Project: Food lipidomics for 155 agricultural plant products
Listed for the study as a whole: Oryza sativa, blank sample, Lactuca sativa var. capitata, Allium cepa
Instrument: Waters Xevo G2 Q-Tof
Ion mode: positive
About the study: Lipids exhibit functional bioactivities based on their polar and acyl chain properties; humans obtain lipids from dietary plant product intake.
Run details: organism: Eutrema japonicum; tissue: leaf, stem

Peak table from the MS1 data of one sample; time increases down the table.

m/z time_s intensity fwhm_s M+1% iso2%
771.485 127 3.3e2 1 - -
593.283 127 3.0e2 2 - -
147.933 127 6.8e2 4 - -
190.958 127 6.1e2 5 - -
770.457 127 2.9e2 3 - -
557.227 127 5.1e2 1 - -
149.023 127 5.0e2 4 - -
551.283 127 4.1e2 4 - -
188.954 127 3.4e2 3 - -
300.288 128 5.4e2 2 - -
197.005 128 3.1e2 9 - -
312.363 128 6.9e2 4 32 -
315.262 128 5.2e2 2 - -
170.130 129 4.2e2 4 - -
512.336 129 1.3e3 5 - -
633.407 129 3.4e2 3 - -
513.330 129 2.8e2 5 - -
658.405 130 4.8e2 4 - -
199.167 130 3.8e2 12 - -
352.319 130 3.5e2 3 - -
517.294 130 2.9e2 5 - -
588.353 131 8.0e2 4 29 -
619.432 131 5.3e2 7 30 -
495.306 131 4.4e2 7 - -
691.255 131 5.8e2 4 - -
170.135 131 4.3e2 4 - -
179.068 134 3.0e2 5 - -
314.337 134 5.9e2 5 - -
583.422 135 4.0e2 7 37 -
149.930 136 6.4e2 4 - -
170.129 136 5.0e2 4 - -
185.118 137 1.0e3 5 - -
377.268 137 1.0e3 6 - -
245.228 137 7.8e2 6 - -
171.147 137 4.7e2 3 - -
346.296 138 7.2e2 5 - -
170.134 139 4.9e2 4 - -
551.256 140 5.7e2 2 - -
591.268 140 2.8e2 6 - -
646.455 141 3.8e2 6 - -
391.274 142 3.2e2 8 - -
142.123 142 6.2e2 2 - -
169.132 142 3.7e2 6 - -
333.146 143 9.5e2 3 - -
755.450 143 3.1e2 3 - -
385.133 143 1.3e3 3 - -
190.958 143 9.2e2 5 - -
149.930 143 6.9e2 2 - -
170.129 143 6.1e2 3 - -
796.506 143 5.9e2 2 - -
199.169 143 5.5e2 1 - -
599.399 143 5.1e2 3 - -
387.132 143 1.1e3 3 - -
810.519 144 5.4e2 7 - -
285.223 144 3.9e2 2 - -
827.506 144 3.2e2 2 - -
630.465 144 2.8e2 2 - -
301.216 144 3.8e2 3 - -
128.099 144 4.7e2 2 - -
333.161 144 3.8e2 2 - -
149.028 144 3.0e2 3 - -
147.933 144 9.4e2 2 - -
827.535 144 6.0e2 2 - -
828.526 144 4.3e2 2 - -
188.959 145 1.0e3 5 - -
149.934 145 7.0e2 4 - -
581.403 145 5.8e2 2 - -
197.001 145 4.1e2 5 - -
619.437 145 3.2e2 4 - -
784.480 145 1.1e3 3 - -
524.366 145 5.5e2 3 - -
603.440 145 4.0e2 5 - -
1154.323 146 6.8e2 3 - -
169.133 146 3.5e2 2 - -
805.525 146 3.0e2 4 - -
1154.008 147 3.1e2 3 - -
1154.671 147 6.3e2 3 - -
170.128 147 6.2e2 3 - -
149.022 148 2.8e2 5 - -
567.426 149 4.3e2 8 - -
309.224 149 3.6e2 5 - -
199.174 149 3.0e2 3 - -
181.123 150 1.1e3 5 - -
283.289 150 4.3e2 4 - -
1067.548 150 3.4e2 2 - -
804.523 150 3.3e2 3 - -
604.418 150 2.9e2 7 - -
1067.240 151 4.0e2 5 - -
469.365 152 5.0e2 5 - -
617.420 152 4.4e2 5 - -
586.427 153 4.2e2 4 - -
582.401 153 5.5e2 5 - -
567.398 154 7.9e2 4 - -
840.534 154 7.6e2 2 - -
636.424 154 4.6e2 6 - -
339.291 155 9.1e2 4 - -
265.252 155 5.8e2 3 - -
170.134 155 4.5e2 9 - -
283.263 155 3.8e2 4 - -
415.299 155 9.2e2 4 - -
799.505 155 5.2e2 4 - -
619.434 155 3.7e2 4 - -
585.436 156 7.5e2 3 35 -
379.281 156 5.3e2 3 - -
199.169 156 3.0e2 10 - -
190.963 156 2.8e2 6 - -
567.413 157 7.8e2 4 - -
617.423 157 6.3e2 4 - -
821.569 157 4.8e2 3 - -
820.546 157 4.2e2 9 - -
271.272 158 4.4e2 9 - -
824.547 158 6.0e2 8 - -
618.415 158 5.3e2 6 - -
149.022 158 4.5e2 5 - -
169.138 158 4.0e2 7 - -
745.469 158 3.2e2 6 - -
171.150 159 5.3e2 6 - -
824.522 159 4.9e2 7 - -
798.523 159 4.4e2 4 - -
796.523 160 1.2e3 9 - -
745.484 160 5.8e2 7 - -
190.959 160 4.9e2 7 - -
128.107 160 3.9e2 5 - -
785.466 160 3.6e2 12 - -
391.281 160 3.4e2 4 - -
147.932 161 6.9e2 9 - -
328.314 161 5.8e2 5 - -
170.128 163 7.1e2 7 - -
188.957 163 5.2e2 11 - -
188.964 163 3.1e2 5 - -
797.517 163 5.2e2 9 - -
193.161 163 4.1e2 3 - -
586.415 163 2.9e2 6 - -
151.125 163 2.9e2 5 - -
211.169 164 6.0e2 4 - -
491.348 164 5.9e2 5 - -
1061.576 165 8.2e2 4 299 -
169.133 165 5.0e2 11 - -
618.419 165 3.4e2 7 - -
209.156 165 3.2e2 6 - -
1062.906 165 6.5e2 4 - -
792.514 165 6.5e2 3 74 -
171.147 166 6.0e2 4 - -
804.535 167 9.0e2 5 - -
762.517 167 4.8e2 4 - -
338.338 167 3.6e2 2 - -
796.501 168 1.2e3 3 - -
734.473 168 4.4e2 3 - -
764.486 168 3.2e2 7 - -
792.501 168 6.6e2 3 - -
328.320 168 5.1e2 6 - -
149.028 168 3.4e2 3 - -
271.277 168 3.1e2 5 - -
858.548 168 2.9e2 3 - -
838.566 169 3.7e2 3 - -
188.962 170 3.7e2 5 - -
777.507 170 3.2e2 7 - -
788.496 171 7.5e2 3 - -
175.150 171 3.3e2 4 - -
170.128 171 7.3e2 17 - -
853.555 171 7.3e2 5 - -
445.396 171 6.2e2 3 - -
617.410 171 4.9e2 3 - -
171.153 171 3.7e2 4 - -
599.407 172 7.4e2 3 - -
426.786 172 5.9e2 4 - -
193.158 172 5.5e2 3 - -
139.120 172 5.0e2 4 - -
520.358 172 4.5e2 4 - -
211.168 172 4.0e2 4 - -
188.954 172 3.1e2 2 - -
567.405 173 8.4e2 9 - -
221.159 173 4.7e2 4 - -
184.073 173 3.1e2 5 - -
491.356 173 3.0e2 2 - -
432.788 173 2.8e2 7 - -
811.537 173 1.2e3 4 - -
853.577 174 9.7e2 5 - -
405.770 174 4.0e2 4 - -
780.514 174 3.8e2 4 - -
814.544 174 3.6e2 4 - -
781.514 174 3.1e2 3 - -
834.575 174 3.0e2 8 - -
149.939 174 2.8e2 4 - -
433.795 174 1.3e3 4 - -
412.774 174 8.4e2 3 33 -
426.791 174 5.4e2 2 - -
585.428 175 7.1e2 7 - -
589.428 175 6.9e2 3 - -
568.416 175 6.8e2 4 - -
820.548 176 5.7e2 4 - -
142.121 176 5.5e2 2 - -
535.265 176 1.3e3 6 - -
807.541 176 1.1e3 5 - -
777.485 176 7.3e2 2 - -
612.457 176 4.6e2 4 - -
586.439 176 4.6e2 6 - -
129.101 176 2.9e2 4 - -
567.427 176 7.6e2 2 - -
379.256 176 3.3e2 4 - -
808.557 176 1.1e3 6 - -
792.526 176 4.9e2 3 - -
777.524 177 6.7e2 3 - -
849.588 177 4.2e2 2 - -
774.518 177 1.0e3 3 - -
188.958 177 6.7e2 5 - -
778.531 177 6.3e2 3 - -
607.429 177 3.3e2 3 - -
128.107 177 3.0e2 2 - -
827.554 177 2.9e2 2 - -
379.265 177 9.8e2 3 - -
853.570 177 4.9e2 3 - -
778.494 177 4.6e2 2 - -
221.152 177 3.9e2 3 - -
330.219 177 3.0e2 1 - -
147.930 178 8.2e2 5 - -
359.313 178 7.0e2 3 - -
341.308 178 4.1e2 2 - -
789.512 178 3.3e2 2 - -
611.460 178 1.2e3 2 - -
773.512 178 1.1e3 4 - -
814.522 178 9.0e2 1 - -
149.931 178 6.8e2 5 - -
434.294 178 5.4e2 9 - -
584.401 178 4.6e2 2 - -
279.148 178 3.6e2 2 - -
190.959 178 5.6e2 5 - -
169.134 178 4.7e2 7 - -
830.487 178 4.3e2 3 - -
825.540 178 1.2e3 2 - -
171.149 178 8.9e2 3 - -
566.389 178 6.0e2 1 - -
797.551 178 5.5e2 4 - -
826.573 178 5.1e2 2 - -
849.610 178 4.6e2 1 - -
190.955 179 4.7e2 4 - -
809.552 179 4.2e2 6 - -
795.548 179 1.0e3 2 - -
811.492 179 4.2e2 1 - -
125.107 179 3.5e2 2 - -
756.527 179 3.2e2 3 - -
822.552 179 5.0e2 2 - -
413.269 179 3.5e2 4 - -
802.515 180 5.2e2 3 - -
151.124 180 2.9e2 3 - -
171.152 180 3.4e2 4 - -
805.515 181 3.6e2 3 - -
599.403 182 9.1e2 5 - -
125.104 182 2.9e2 5 - -
812.549 183 8.9e2 6 - -
798.560 183 5.2e2 5 - -
377.270 185 7.5e2 5 - -
434.805 185 6.8e2 5 - -
777.523 186 5.2e2 7 - -
777.490 186 3.5e2 8 - -
261.147 186 1.3e3 6 - -
191.070 186 1.2e3 9 - -
415.356 186 1.1e3 5 - -
113.132 186 6.9e2 6 - -
171.148 186 5.3e2 6 - -
149.935 186 4.0e2 11 - -
709.464 186 3.0e2 7 - -
429.241 188 1.2e3 6 - -
478.352 188 1.0e3 7 - -
451.357 188 9.8e2 5 - -
422.329 188 9.1e2 7 - -
569.424 188 5.2e2 8 - -
394.288 188 3.7e2 7 - -
424.790 190 1.2e3 8 - -
304.265 190 8.6e2 6 - -
826.509 190 7.6e2 5 - -
789.522 190 4.6e2 6 - -
593.451 190 3.7e2 5 - -
797.554 190 6.7e2 7 - -
259.193 190 4.5e2 7 - -
169.135 191 7.6e2 2 - -
718.494 191 6.2e2 8 - -
333.260 191 5.4e2 5 - -
1275.390 191 3.2e2 7 - -
848.578 192 1.3e3 10 - -
754.508 192 8.5e2 10 - -
826.537 192 6.9e2 6 - -
181.120 192 6.6e2 10 - -
403.772 192 4.0e2 5 - -
171.152 192 3.8e2 8 - -
851.592 192 3.7e2 4 - -
583.413 192 1.2e3 10 - -
849.593 192 5.0e2 11 - -
422.809 192 4.4e2 4 - -
756.535 192 3.2e2 6 - -
796.545 193 1.2e3 7 - -
782.541 193 7.0e2 2 - -
818.536 193 5.5e2 6 - -
301.220 193 3.5e2 8 - -
781.538 193 3.5e2 7 - -
714.493 193 2.9e2 7 - -
850.596 193 8.2e2 7 - -
808.543 193 7.9e2 15 - -
779.537 193 6.4e2 3 - -
809.561 193 6.0e2 13 - -
739.511 193 4.7e2 8 - -
830.576 193 4.0e2 7 - -
394.776 193 3.1e2 4 - -
826.591 194 1.1e3 6 - -
568.433 194 8.2e2 5 - -
749.468 194 5.5e2 10 - -
750.515 194 5.3e2 4 - -
1275.040 194 4.8e2 6 - -
181.127 194 3.0e2 9 - -
151.121 194 2.8e2 7 - -
401.784 195 4.8e2 6 68 -
853.595 195 4.6e2 7 - -
1015.440 195 3.1e2 4 - -
968.619 195 9.7e2 4 - -
826.516 195 6.2e2 6 - -
794.536 195 5.7e2 5 - -
827.525 195 5.5e2 8 - -
782.520 195 4.1e2 7 - -
947.506 196 1.1e3 4 49 -
958.510 196 9.1e2 3 - -
795.541 196 5.8e2 6 - -
183.147 197 3.4e2 6 - -
586.427 198 1.1e3 7 - -
312.326 198 1.1e3 5 - -
848.527 198 7.5e2 4 51 -
797.563 198 4.1e2 5 - -
807.522 199 8.0e2 5 - -
335.260 199 6.0e2 9 - -
304.270 199 5.6e2 5 - -
171.149 199 5.0e2 8 - -
805.490 199 3.9e2 5 - -
816.543 199 8.0e2 7 - -
840.563 199 6.7e2 3 - -
545.463 199 3.6e2 17 - -
786.531 200 1.2e3 7 - -
772.544 200 1.0e3 7 - -
789.466 200 1.0e3 4 54 -
831.500 200 7.6e2 3 - -
873.390 200 4.7e2 4 - -
854.554 200 4.6e2 3 - -
783.555 200 5.4e2 6 - -
851.598 200 5.2e2 5 - -
794.526 201 1.2e3 9 - -
796.535 201 7.1e2 7 - -
611.470 201 6.4e2 6 - -
828.548 201 3.2e2 12 - -
711.492 201 2.9e2 13 - -
321.316 202 1.3e3 8 - -
758.490 202 6.7e2 4 - -
755.452 202 5.0e2 7 - -
147.934 203 6.3e2 10 - -
714.511 203 5.1e2 12 - -
782.529 203 5.0e2 10 - -
813.545 203 4.2e2 6 - -
820.550 203 4.0e2 10 - -
583.440 203 3.7e2 7 - -
809.546 203 3.6e2 18 - -
128.108 203 2.9e2 13 - -
761.511 205 8.4e2 6 - -
800.578 205 5.8e2 7 - -
169.136 206 5.4e2 8 - -
799.560 206 5.1e2 12 - -
338.283 207 6.0e2 9 - -
170.132 207 5.7e2 7 - -
399.346 209 1.2e3 12 - -
776.523 209 5.2e2 20 - -
837.521 209 3.9e2 14 - -
770.504 211 5.3e2 18 - -
909.590 211 4.9e2 9 - -
1437.977 219 8.0e2 24 - -
760.489 219 5.8e2 13 - -
1418.965 222 1.1e3 19 - -
1434.972 222 1.0e3 20 - -
391.288 222 7.8e2 15 - -
147.929 224 6.5e2 17 - -
1500.051 224 4.6e2 15 - -
716.541 224 3.9e2 9 - -
1481.052 230 1.3e3 11 - -
1475.020 230 1.2e3 15 - -
1420.991 230 7.5e2 13 - -
880.588 230 5.3e2 17 - -
694.452 232 1.0e3 55 - -
773.534 232 7.8e2 20 - -
798.542 232 6.3e2 15 - -
690.507 232 5.8e2 15 - -
854.581 234 1.2e3 10 - -
431.385 234 9.0e2 17 - -
695.444 234 8.2e2 13 - -
1536.102 234 8.1e2 15 - -
787.540 237 8.7e2 17 - -
1408.980 239 1.2e3 11 67 -
1436.990 241 9.4e2 15 - -
1411.986 241 8.7e2 15 - -
1508.084 241 5.3e2 21 - -
1484.079 243 1.2e3 26 - -
752.510 243 5.4e2 15 - -
1410.953 245 6.6e2 20 - -
597.474 247 8.6e2 20 - -
322.770 247 7.3e2 9 - -
1425.033 247 4.0e2 20 - -
